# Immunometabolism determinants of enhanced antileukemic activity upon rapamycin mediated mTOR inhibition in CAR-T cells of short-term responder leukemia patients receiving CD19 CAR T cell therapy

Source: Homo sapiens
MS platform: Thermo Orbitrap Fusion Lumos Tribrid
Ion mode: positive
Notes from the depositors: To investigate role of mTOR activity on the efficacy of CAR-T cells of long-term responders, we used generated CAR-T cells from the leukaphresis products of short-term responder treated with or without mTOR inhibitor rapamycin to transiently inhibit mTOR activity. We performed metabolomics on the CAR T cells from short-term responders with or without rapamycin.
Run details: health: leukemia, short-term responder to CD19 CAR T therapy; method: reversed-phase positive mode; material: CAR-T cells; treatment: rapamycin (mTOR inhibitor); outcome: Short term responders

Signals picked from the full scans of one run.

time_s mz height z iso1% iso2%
1007 499.2881 9.2e5 - - -
1007 327.1205 8.9e5 - - -
1007 473.3967 8.6e5 - - -
1007 527.2829 8.0e5 - - -
1007 419.1678 6.6e5 - - -
1007 502.2698 6.1e5 - - -
1007 395.2421 6.0e5 - - -
1007 327.2162 6.0e5 - - -
1007 169.1223 5.5e5 - - -
1007 422.2748 5.4e5 - - -
1007 425.1784 4.9e5 - - -
1007 629.3508 4.7e5 - - -
1007 525.3040 9.1e5 - - -
1007 517.4229 8.2e5 - - -
1007 320.1707 7.5e5 - - -
1007 813.6188 7.1e5 - - -
1007 495.4409 6.5e5 - - -
1007 475.1943 6.0e5 - - -
1007 465.2831 5.4e5 - - -
1007 248.0589 4.3e5 - - -
1008 401.1573 1.0e6 - - -
1008 295.2271 6.5e5 - - -
1008 811.6036 6.3e5 - - -
1008 383.1463 5.4e5 - - -
1008 421.1835 5.0e5 - - -
1008 192.1019 4.4e5 - - -
1009 531.2773 1.2e6 - - -
1009 465.2461 1.2e6 - - -
1009 411.2364 9.8e5 - - -
1009 312.1503 8.8e5 - - -
1009 409.2577 8.0e5 - - -
1009 459.2003 7.4e5 - - -
1009 385.1622 6.8e5 - - -
1009 291.1206 6.3e5 - - -
1009 455.2632 6.2e5 - - -
1009 500.2543 5.8e5 - - -
1009 343.1153 5.6e5 - - -
1009 509.2725 5.4e5 - - -
1009 413.1573 4.7e5 - - -
1009 337.1625 1.9e6 - - -
1009 812.6154 1.2e6 - - -
1009 154.0863 6.3e5 - - -
1009 337.2000 5.7e5 - - -
1009 166.0975 5.5e5 - - -
1009 759.5728 5.4e5 - - -
1009 441.1897 5.0e5 - - -
1009 781.5564 3.8e5 - - -
1010 782.1877 6.5e5 - - -
1010 412.4151 5.8e5 - - -
1010 209.1536 5.0e5 - - -
1010 397.1621 4.2e5 - - -
1011 388.2020 6.8e5 - - -
1011 239.1490 4.6e5 - - -
1011 784.5844 1.3e6 1 58 -
1011 810.5992 9.5e5 - - -
1011 781.1869 8.1e5 - - -
1011 166.0862 7.1e5 - - -
1011 741.1950 6.7e5 - - -
1011 417.3709 6.5e5 - - -
1011 783.1869 5.4e5 - - -
1011 191.1068 5.1e5 - - -
1011 307.1155 5.0e5 - - -
1011 827.5987 4.7e5 - - -
1011 338.2174 4.6e5 - - -
1011 384.2080 4.6e5 - - -
1011 157.0859 4.5e5 - - -
1011 339.2160 4.4e5 - - -
1011 250.1439 4.1e5 - - -
1011 359.1467 3.6e5 - - -
1012 395.3883 1.8e6 1 26 -
1012 123.9643 9.8e5 - - -
1012 503.1078 6.3e5 - - -
1012 299.1854 3.9e5 - - -
1012 393.2265 5.3e5 - - -
1013 758.5688 1.0e6 - - -
1013 306.8949 9.2e5 - - -
1013 238.9075 9.1e5 - - -
1013 147.1168 5.4e5 - - -
1013 341.1364 4.7e5 - - -
1014 180.1020 1.8e6 - - -
1014 390.2487 6.0e5 - - -
1014 797.1611 4.7e5 - - -
1014 240.9028 4.7e5 - - -
1014 814.6877 4.1e5 - - -
1014 355.1364 3.9e5 - - -
1014 161.0961 3.8e5 - - -
1014 352.2329 3.6e5 - - -
1014 290.1964 3.0e5 - - -
1014 361.8726 8.4e5 - - -
1014 145.9543 7.3e5 - - -
1014 388.8334 5.5e5 - - -
1014 742.1957 5.5e5 - - -
1014 174.9569 4.8e5 - - -
1014 344.2069 4.1e5 - - -
1014 111.0440 3.0e5 - - -
1014 132.5312 3.0e5 - - -
1015 112.5194 1.5e6 - - -
1015 142.9911 1.4e6 - - -
1015 257.9393 1.3e6 - - -
1015 188.9786 9.7e5 - - -
1015 295.8816 7.5e5 - - -
1015 185.9834 6.9e5 - - -
1015 158.9860 6.0e5 - - -
1015 128.0192 4.9e5 - - -
1015 221.1173 4.5e5 - - -
1015 154.0863 4.5e5 - - -
1015 378.2487 4.0e5 - - -
1015 510.2909 3.7e5 - - -
1015 318.8504 3.3e5 - - -
1015 293.8854 1.8e6 - - -
1015 332.9162 1.5e6 - - -
1015 111.5189 1.0e6 - - -
1015 359.8771 9.3e5 - - -
1015 131.5335 8.6e5 - - -
1015 114.0165 6.9e5 - - -
1015 110.0087 6.7e5 - - -
1015 161.9695 5.7e5 - - -
1015 309.9005 5.5e5 - - -
1015 167.9864 5.1e5 - - -
1015 346.1857 5.0e5 - - -
1015 302.1599 3.9e5 - - -
1016 156.9906 1.7e6 - - -
1016 101.5087 1.7e6 - - -
1016 165.9909 1.3e6 - - -
1016 334.9118 1.2e6 - - -
1016 143.9809 1.2e6 - - -
1016 147.9837 1.1e6 - - -
1016 125.9722 6.3e5 - - -
1016 105.9536 6.0e5 - - -
1016 259.9353 5.3e5 - - -
1016 311.8959 4.5e5 - - -
1016 142.9836 3.9e5 - - -
1016 125.0378 3.5e5 - - -
1017 209.0129 7.2e5 - - -
1017 108.5175 6.8e5 - - -
1017 140.9855 4.5e5 - - -
1017 153.0546 3.8e5 - - -
1017 383.2428 3.5e5 - - -
1017 138.0274 3.1e5 - - -
1017 169.1223 3.0e5 - - -
1017 100.0110 1.4e6 - - -
1017 275.9124 8.1e5 - - -
1017 314.9437 5.9e5 - - -
1017 239.9668 4.5e5 - - -
1017 368.1760 3.3e5 - - -
1017 490.3007 3.2e5 - - -
1017 319.1944 2.7e5 - - -
1018 207.0175 2.0e6 - - -
1018 100.0139 1.7e6 - - -
1018 112.5194 1.0e6 - - -
1018 116.9719 5.1e5 - - -
1018 220.9346 4.1e5 - - -
1018 421.8476 3.8e5 - - -
1018 117.9595 7.8e5 - - -
1018 101.0116 7.7e5 - - -
1018 354.9320 6.3e5 - - -
1018 102.5355 6.1e5 - - -
1018 101.0101 4.9e5 - - -
1018 102.5086 4.1e5 - - -
1018 315.1801 3.3e5 - - -
1019 139.0179 1.3e6 - - -
1019 255.9442 1.0e6 - - -
1019 143.9968 9.3e5 - - -
1019 111.0391 7.5e5 - - -
1019 300.8780 5.6e5 - - -
1019 412.7776 4.6e5 - - -
1019 523.2883 4.2e5 - - -
1019 154.0050 4.1e5 - - -
1019 291.9278 3.8e5 - - -
1019 337.2004 3.5e5 - - -
1019 403.8749 3.2e5 - - -
1019 221.1537 2.8e5 - - -
1019 553.2991 2.6e5 - - -
1020 168.0655 1.7e6 - - -
1020 454.4255 9.5e5 - - -
1020 368.8650 3.7e5 - - -
1020 112.9784 3.3e5 - - -
1020 299.0893 3.3e5 - - -
1020 341.9045 3.0e5 - - -
1020 312.3263 2.9e5 - - -
1020 120.0255 3.6e5 - - -
1020 489.2302 2.9e5 - - -
1021 140.9617 7.5e5 - - -
1021 112.5196 7.2e5 - - -
1021 284.9109 5.5e5 - - -
1021 109.5216 5.1e5 - - -
1021 445.2410 4.3e5 - - -
1021 804.6024 3.2e5 - - -
1021 569.2932 2.7e5 - - -
1021 760.5841 1.5e6 - - -
1021 181.9883 7.7e5 - - -
1021 730.5379 3.5e5 - - -
1021 388.2020 3.1e5 - - -
1022 826.5950 9.9e5 - - -
1022 369.3513 5.7e5 - - -
1022 271.9166 3.5e5 - - -
1022 243.1226 3.0e5 - - -
1022 465.2461 3.7e5 - - -
1022 527.2462 2.9e5 - - -
1023 701.5593 1.5e6 1 44 -
